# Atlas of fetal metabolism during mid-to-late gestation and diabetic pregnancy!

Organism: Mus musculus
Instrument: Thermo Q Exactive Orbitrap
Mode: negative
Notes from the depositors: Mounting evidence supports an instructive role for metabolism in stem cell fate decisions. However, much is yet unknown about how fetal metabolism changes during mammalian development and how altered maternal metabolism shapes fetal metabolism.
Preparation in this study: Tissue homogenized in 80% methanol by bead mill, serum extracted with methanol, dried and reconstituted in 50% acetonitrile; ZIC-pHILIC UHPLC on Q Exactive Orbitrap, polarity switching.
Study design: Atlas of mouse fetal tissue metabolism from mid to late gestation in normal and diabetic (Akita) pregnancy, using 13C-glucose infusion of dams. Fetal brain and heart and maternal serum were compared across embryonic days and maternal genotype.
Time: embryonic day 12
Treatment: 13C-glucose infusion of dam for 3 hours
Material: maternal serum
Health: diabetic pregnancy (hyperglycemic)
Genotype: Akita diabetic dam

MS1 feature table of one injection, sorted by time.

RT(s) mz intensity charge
30 182.9787 3.5e4 -
30 182.9456 2.7e4 -
33 185.0259 3.4e4 -
33 166.1090 2.4e4 -
40 182.9559 8.4e4 1
44 182.9374 1.1e5 -
44 184.9340 3.6e4 -
47 182.9819 2.9e4 -
50 167.0521 1.9e4 -
67 154.9455 2.5e4 -
67 173.9561 2.0e4 -
71 172.9563 1.9e5 -
71 166.0300 3.3e4 -
71 232.9233 2.1e4 -
74 182.8982 1.0e5 -
74 184.8941 3.2e4 -
74 134.9714 1.9e4 -
74 411.0877 1.5e4 -
81 183.0286 9.2e4 -
81 182.9786 3.8e4 -
87 857.5150 4.7e5 -
87 972.5718 4.2e5 -
87 311.1408 3.4e5 -
89 326.1462 4.6e5 -
89 485.3492 4.5e5 -
89 77.4777 3.8e5 -
89 367.3566 2.9e5 -
89 333.1354 2.5e5 -
89 96.2852 1.7e5 -
92 326.2688 5.7e5 -
92 281.1928 5.5e5 -
92 281.3759 5.5e5 -
92 331.2630 5.0e5 -
92 816.5363 3.8e5 -
92 335.1511 3.7e5 -
92 486.5706 3.2e5 -
92 428.2069 3.0e5 -
92 486.0004 3.0e5 -
92 565.3460 2.9e5 -
92 293.1767 2.7e5 -
92 265.2163 2.6e5 -
92 70.8158 2.6e5 -
92 121.5717 1.9e5 -
95 469.2470 5.6e5 -
95 295.2629 4.8e5 -
95 547.2371 4.7e5 -
95 297.2787 4.5e5 -
95 547.4212 4.3e5 -
95 637.3041 3.6e5 -
95 249.1487 2.7e5 -
95 371.1120 2.7e5 -
95 355.2625 2.6e5 -
95 70.3119 2.5e5 -
95 341.1824 2.5e5 -
95 90.9517 2.2e5 -
98 267.1952 5.6e5 -
98 283.3864 5.6e5 -
98 281.1996 5.4e5 -
98 281.3698 5.3e5 -
98 251.1277 5.3e5 -
98 344.1523 4.9e5 -
98 293.2109 3.7e5 -
98 270.2066 2.8e5 -
98 485.1383 2.6e5 -
100 339.2272 5.7e5 -
100 209.1168 5.4e5 -
100 195.1376 5.1e5 -
100 239.1278 5.0e5 -
100 204.1015 5.0e5 -
100 209.1533 3.5e5 -
100 91.2423 2.8e5 -
100 315.2164 2.4e5 -
100 301.2007 2.2e5 -
100 235.1692 2.1e5 -
103 215.1638 5.7e5 -
103 149.0227 4.0e5 -
103 85.0278 4.0e5 -
103 306.2057 3.6e5 -
103 341.2793 3.5e5 -
103 226.1435 3.4e5 -
103 278.1941 3.2e5 -
103 270.1698 3.1e5 -
103 399.1431 3.0e5 -
103 119.0485 2.9e5 -
103 290.2115 2.8e5 -
103 278.3678 2.7e5 -
103 478.2917 1.8e5 -
106 554.3070 5.0e5 -
106 278.1998 4.8e5 -
106 280.3074 3.9e5 -
106 578.3071 3.9e5 -
106 210.1485 3.9e5 -
106 313.2369 3.5e5 -
106 619.2861 3.3e5 -
106 273.1333 2.7e5 -
106 429.1169 1.8e5 -
106 540.3284 1.7e5 -
106 117.0176 1.5e5 -
108 311.2213 5.7e5 -
108 433.2334 5.4e5 -
108 437.2651 5.1e5 -
108 476.2760 4.7e5 -
108 570.3387 4.2e5 -
108 185.1167 4.1e5 -
108 198.1120 3.9e5 -
108 281.2178 3.7e5 -
108 270.1158 3.6e5 -
108 358.1853 3.6e5 -
108 151.0384 2.9e5 -
108 244.1541 2.4e5 -
108 602.3072 2.0e5 -
108 137.0591 2.0e5 -
108 213.1117 1.7e5 -
108 295.0808 1.5e5 -
108 271.1184 1.5e5 -
108 154.0857 1.2e5 -
111 242.1749 5.0e5 -
111 113.0591 4.7e5 -
111 159.1374 3.6e5 -
111 435.2496 3.5e5 -
111 184.1327 2.9e5 -
111 241.1068 2.6e5 -
111 225.1117 2.4e5 -
111 197.1167 2.0e5 -
111 542.3069 2.0e5 -
111 257.1382 1.9e5 -
111 129.0537 1.4e5 -
111 127.0384 1.4e5 -
114 405.2629 5.7e5 -
114 187.0055 5.0e5 -
114 331.1901 3.9e5 -
114 227.1276 3.4e5 -
114 156.1014 3.4e5 -
114 445.1120 3.2e5 -
114 143.0697 2.9e5 -
114 150.9467 2.9e5 -
114 173.1167 2.8e5 -
114 229.1433 2.8e5 -
114 169.0854 2.5e5 -
114 243.1224 1.7e5 -
114 848.5907 1.4e5 -
117 514.2820 5.6e5 -
117 145.1217 5.3e5 -
117 311.0759 4.9e5 -
117 213.1593 4.6e5 -
117 153.0176 4.5e5 -
117 365.2317 4.3e5 -
117 184.0964 3.9e5 -
117 281.1746 2.9e5 -
117 271.1908 2.6e5 -
117 201.1118 2.5e5 -
117 199.1327 2.4e5 -
117 183.1011 2.2e5 -
117 211.0962 2.0e5 -
117 391.2113 1.8e5 -
117 281.1017 1.8e5 -
117 238.1264 1.3e5 -
117 227.0912 1.1e5 -
120 149.0591 5.7e5 -
120 377.1954 4.5e5 -
120 202.1070 4.1e5 -
120 309.1695 4.0e5 -
120 267.1228 4.0e5 -
120 267.1591 3.4e5 -
120 242.1386 3.3e5 -
120 185.0803 3.3e5 -
120 187.0960 2.9e5 -
120 285.1329 2.4e5 -
120 215.0910 1.6e5 -
120 201.0753 1.4e5 -
122 239.9960 1.4e5 -
126 144.0438 1.2e5 -
126 245.0379 6.4e4 -
126 170.0999 5.2e4 -
128 249.0869 2.7e5 -
128 137.0227 2.2e5 -
128 156.0649 2.2e5 -
128 171.0105 2.1e5 -
128 165.0541 1.6e5 -
128 164.0336 6.4e4 -
131 188.0913 1.5e5 -
131 93.0328 1.1e5 -
131 182.9378 1.0e5 -
131 161.1167 9.6e4 -
131 187.1152 6.5e4 -
131 187.0596 6.0e4 -
131 107.0486 5.2e4 -
131 152.0337 5.2e4 -
131 173.9892 4.7e4 -
131 214.9867 4.5e4 -
131 215.1387 4.4e4 -
134 665.2984 2.6e5 1
134 103.0748 2.3e5 -
134 206.0209 8.4e4 -
134 280.1420 8.3e4 -
134 353.0085 6.3e4 -
134 337.2006 5.1e4 -
134 78.9571 4.3e4 -
137 178.0494 5.4e5 1
137 243.0221 1.3e5 -
137 183.0279 1.1e5 -
137 171.1123 7.7e4 -
137 101.0481 4.3e4 -
137 185.0263 3.8e4 -
140 200.0372 2.1e5 -
140 184.9320 4.1e4 -
140 229.0705 2.8e4 -
143 139.0053 9.9e4 -
143 160.0421 5.4e4 -
143 173.9852 4.0e4 -
143 569.2622 2.9e4 -
143 191.0908 2.5e4 -
146 245.0919 5.2e5 -
146 206.1382 1.8e5 -
146 188.0336 7.0e4 -
146 98.0232 6.6e4 -
146 116.0700 6.2e4 -
146 184.9868 4.5e4 -
146 415.0799 4.3e4 -
146 89.0591 3.7e4 -
146 103.0020 3.2e4 -
150 105.9877 1.1e5 -
150 131.0333 6.2e4 -
150 263.0582 5.1e4 -
150 127.0496 4.0e4 -
150 337.0373 3.9e4 -
150 217.0704 3.8e4 -
150 381.2266 3.4e4 -
153 133.0853 4.5e5 1
153 176.0371 3.8e5 -
153 241.0817 3.6e5 1
153 186.0756 1.2e5 -
153 182.9539 9.4e4 -
153 138.0180 9.1e4 -
153 183.0300 8.7e4 -
153 304.0773 8.5e4 -
153 727.3700 8.4e4 1
153 277.0585 5.6e4 -
153 175.0959 5.1e4 -
153 411.1867 3.0e4 -
156 121.0391 5.5e5 1
156 146.0265 1.6e5 -
156 98.9541 1.5e5 -
156 217.0162 1.1e5 -
156 182.8983 1.0e5 -
156 99.0071 9.7e4 -
156 246.0952 7.7e4 -
156 173.0438 5.2e4 -
156 263.0643 2.0e4 -
159 277.1072 2.5e4 -
162 188.0701 2.9e5 1
162 144.0649 2.9e5 1
162 174.0215 7.1e4 -
162 229.1179 4.7e4 -
162 138.9399 2.4e4 -
162 126.0670 2.3e4 -
162 200.0914 2.0e4 -
165 101.0228 1.6e5 -
165 242.9816 1.3e5 -
165 182.9547 9.1e4 -
165 98.9474 4.8e4 -
165 125.0228 3.9e4 -
165 161.0804 2.5e4 -
165 270.1416 2.5e4 -
165 87.0349 2.3e4 -
165 195.0414 2.1e4 -
165 134.0455 1.7e4 -
168 367.0799 1.6e5 -
168 144.0108 1.2e5 -
168 361.0443 8.4e4 -
168 133.0496 5.4e4 -
168 138.0543 5.3e4 -
168 182.9292 4.4e4 -
168 182.9765 3.5e4 -
168 199.0167 3.1e4 -
168 275.0484 3.1e4 -
168 166.9557 2.9e4 -
168 152.9846 2.7e4 -
168 219.0863 2.6e4 -
168 384.1396 2.1e4 -
168 126.0544 1.9e4 -
168 267.0740 1.9e4 -
168 220.0636 1.9e4 -
168 339.2160 1.7e4 -
171 231.0761 1.4e5 1
171 184.9664 5.5e4 -
171 113.0339 4.8e4 -
171 184.9887 3.1e4 -
171 413.1370 2.8e4 -
171 192.0320 2.7e4 -
171 194.0113 1.7e4 -
175 155.0697 1.8e5 -
175 188.0008 1.1e5 -
175 182.9377 9.0e4 -
175 100.0210 8.6e4 -
175 96.9585 7.6e4 -
175 298.9552 6.4e4 -
175 143.0333 6.3e4 -
175 151.0054 5.6e4 -
175 177.0212 5.4e4 -
175 137.0339 5.2e4 -
175 211.0361 4.7e4 -
175 191.0810 4.4e4 -
175 224.0315 4.1e4 -
175 182.9444 3.6e4 -
175 336.0778 3.1e4 -
175 164.9823 2.5e4 -
178 85.0279 5.2e5 1
178 199.0597 2.0e5 -
178 353.0644 1.4e5 1
178 154.0619 1.1e5 -
178 169.0161 3.9e4 -
178 290.0280 3.1e4 -
178 97.0642 3.0e4 -
178 284.0879 2.7e4 -
178 194.0440 2.3e4 -
178 99.0798 2.0e4 -
178 459.0920 1.9e4 -
178 83.0486 1.8e4 -
181 119.0697 1.3e5 -
181 188.9378 4.2e4 -
181 152.0447 3.2e4 -
181 232.1177 3.1e4 -
181 153.0307 2.8e4 -
181 312.0098 2.0e4 -
181 430.1235 1.7e4 -
184 227.0659 1.8e5 1
184 103.0495 9.8e4 -
184 290.0618 5.1e4 -
184 233.0112 4.9e4 -
184 255.0873 3.2e4 -
184 249.0480 2.7e4 -
184 272.0175 2.5e4 -
184 370.1238 2.0e4 -
184 149.0452 2.0e4 -
184 160.9478 1.9e4 -
184 353.1956 1.8e4 -
184 397.1710 1.6e4 -
187 133.9900 3.3e5 -
187 103.0105 1.1e5 -
187 445.0763 5.6e4 -
187 151.0148 3.6e4 -
187 190.0492 2.3e4 -
187 199.9524 1.5e4 -
187 392.0299 1.5e4 -
187 158.0444 1.5e4 -
191 182.9349 1.2e5 -
191 182.9548 9.7e4 -
191 182.9548 9.6e4 -
191 227.9958 7.9e4 -
191 432.1392 7.2e4 -
191 162.0214 4.7e4 -
191 266.0399 4.6e4 -
191 204.0328 4.5e4 -
191 186.0546 3.9e4 -
191 197.9618 3.8e4 -
191 203.9883 3.7e4 -
191 204.0552 3.7e4 -
191 103.0325 3.2e4 -
191 134.0644 2.5e4 -
191 145.0125 2.1e4 -
191 228.9306 1.8e4 -
191 261.1484 1.6e4 -
191 100.0388 1.6e4 -
194 261.0427 4.9e5 1
194 415.1525 7.9e4 1
194 378.0302 6.7e4 -
194 390.9674 6.1e4 -
194 208.0270 5.4e4 -
194 158.0595 4.7e4 -
194 172.0599 3.3e4 -
194 203.0007 3.0e4 -
194 409.1385 2.2e4 -
194 320.8939 2.1e4 -
194 404.0265 1.9e4 -
194 194.9385 1.7e4 -
194 393.1084 1.7e4 -
194 299.0886 1.6e4 -
197 222.0757 3.4e5 1
197 226.0472 1.4e5 1
197 122.9659 8.1e4 -
197 184.9664 6.2e4 -
197 194.9044 3.7e4 -
197 135.9434 3.2e4 -
197 167.0448 3.2e4 -
197 204.0752 3.2e4 -
197 204.0734 2.8e4 -
197 349.0004 2.5e4 -
197 242.0212 2.4e4 -
197 204.9118 2.4e4 -
197 392.9641 2.2e4 -
197 173.9560 2.2e4 -
197 186.0390 2.1e4 -
197 355.0962 1.5e4 -
197 116.0489 1.5e4 -
200 259.0130 9.3e4 -
200 215.1023 6.2e4 -
200 107.0486 6.0e4 -
200 136.9897 4.4e4 -
200 204.0972 4.4e4 -
